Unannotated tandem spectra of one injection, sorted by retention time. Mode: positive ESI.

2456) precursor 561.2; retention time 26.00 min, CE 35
{"mzs": [309.2,351.1,363.1,365.1,381.2,399.2,400.3,543.2],
 "intensities": [4,11,4,5,5,100,4,8]}

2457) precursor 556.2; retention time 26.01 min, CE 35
{"mzs": [190.1,275.2,291.4,307.6,323.3,341.1,344.2,361.4,380.1,381.2,406.2,426.3,427.3,434.3,438.8,451.8,453.4,458.4,474.1,474.8,475.5,483.0,484.3,486.3,496.4,512.2,520.3,523.2,527.6,528.4,531.3,538.3,539.3,543.0,543.7,547.2],
 "intensities": [6,6,6,6,10,36,10,8,12,9,8,6,10,6,13,8,7,8,7,56,8,10,27,9,10,50,6,10,22,9,25,100,14,21,7,21]}

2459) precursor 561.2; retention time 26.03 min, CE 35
{"mzs": [309.2,351.1,363.2,365.1,381.1,399.2,400.3,543.3],
 "intensities": [4,10,4,4,5,100,3,7]}

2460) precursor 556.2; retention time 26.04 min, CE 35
{"mzs": [175.4,260.2,306.0,307.5,323.4,328.2,331.8,352.2,361.6,376.2,394.0,403.7,428.2,429.9,435.0,441.7,459.7,474.7,476.7,484.2,488.1,494.3,496.2,497.1,498.8,503.4,511.3,512.2,520.8,526.9,531.3,533.9,538.2,539.3,543.5,547.2],
 "intensities": [6,7,6,8,11,10,6,7,23,6,7,7,7,8,7,6,10,53,12,26,11,9,20,10,12,7,6,100,6,6,9,14,99,28,26,8]}

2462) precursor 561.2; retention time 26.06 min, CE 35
{"mzs": [309.2,351.2,363.1,365.3,381.2,399.2,543.2],
 "intensities": [4,10,4,4,5,100,8]}

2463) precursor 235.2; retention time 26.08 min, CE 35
{"mzs": [86.1],
 "intensities": [100]}

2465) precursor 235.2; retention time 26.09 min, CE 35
{"mzs": [86.2],
 "intensities": [100]}

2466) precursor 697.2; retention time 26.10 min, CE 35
{"mzs": [287.1,329.1,449.1,517.1,535.0],
 "intensities": [100,7,48,6,14]}

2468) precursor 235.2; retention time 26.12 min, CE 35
{"mzs": [86.2],
 "intensities": [100]}

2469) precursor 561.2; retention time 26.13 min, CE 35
{"mzs": [309.2,351.2,363.1,365.2,381.2,399.2,543.2],
 "intensities": [4,12,4,4,5,100,8]}

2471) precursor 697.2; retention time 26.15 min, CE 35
{"mzs": [287.1,329.1,449.1,517.0,535.0],
 "intensities": [100,8,49,5,14]}

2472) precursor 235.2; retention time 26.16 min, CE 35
{"mzs": [86.1],
 "intensities": [100]}

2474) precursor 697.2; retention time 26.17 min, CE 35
{"mzs": [287.1,329.2,449.0,517.1,535.0],
 "intensities": [100,6,50,6,14]}

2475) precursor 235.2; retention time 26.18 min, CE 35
{"mzs": [86.1],
 "intensities": [100]}

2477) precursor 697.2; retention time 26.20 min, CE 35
{"mzs": [287.1,329.1,449.1,517.0,535.1],
 "intensities": [100,7,50,5,15]}

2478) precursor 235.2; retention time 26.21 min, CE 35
{"mzs": [86.1],
 "intensities": [100]}

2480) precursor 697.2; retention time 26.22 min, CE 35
{"mzs": [287.1,329.2,449.0,517.2,535.1],
 "intensities": [100,6,52,6,15]}

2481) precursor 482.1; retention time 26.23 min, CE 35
{"mzs": [175.1],
 "intensities": [100]}

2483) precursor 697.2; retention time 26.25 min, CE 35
{"mzs": [287.1,329.1,449.1,517.2,535.0],
 "intensities": [100,7,50,6,14]}

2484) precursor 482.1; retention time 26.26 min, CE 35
{"mzs": [175.1],
 "intensities": [100]}

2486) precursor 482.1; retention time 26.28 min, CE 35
{"mzs": [175.1],
 "intensities": [100]}

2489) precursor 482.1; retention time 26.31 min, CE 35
{"mzs": [175.0],
 "intensities": [100]}

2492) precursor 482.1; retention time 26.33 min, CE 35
{"mzs": [175.1],
 "intensities": [100]}

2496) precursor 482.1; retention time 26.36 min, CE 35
{"mzs": [175.1],
 "intensities": [100]}

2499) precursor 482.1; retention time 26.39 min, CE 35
{"mzs": [175.0],
 "intensities": [100]}

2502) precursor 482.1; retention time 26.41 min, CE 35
{"mzs": [175.1],
 "intensities": [100]}

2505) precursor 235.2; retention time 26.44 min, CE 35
{"mzs": [86.2],
 "intensities": [100]}

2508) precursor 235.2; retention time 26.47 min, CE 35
{"mzs": [86.1],
 "intensities": [100]}

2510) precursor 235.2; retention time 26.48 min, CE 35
{"mzs": [86.1],
 "intensities": [100]}

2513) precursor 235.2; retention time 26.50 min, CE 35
{"mzs": [86.1],
 "intensities": [100]}

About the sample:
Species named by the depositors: Eucommia ulmoides
Instrument: LTQ-FT (Thermo Fisher Scientific)
This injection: organism: Eucommia ulmoides; isolate: KDRI2022_SE33_EU0001; tissue: leaf
Study: Eucommia ulmoides leaf metabolite analysis
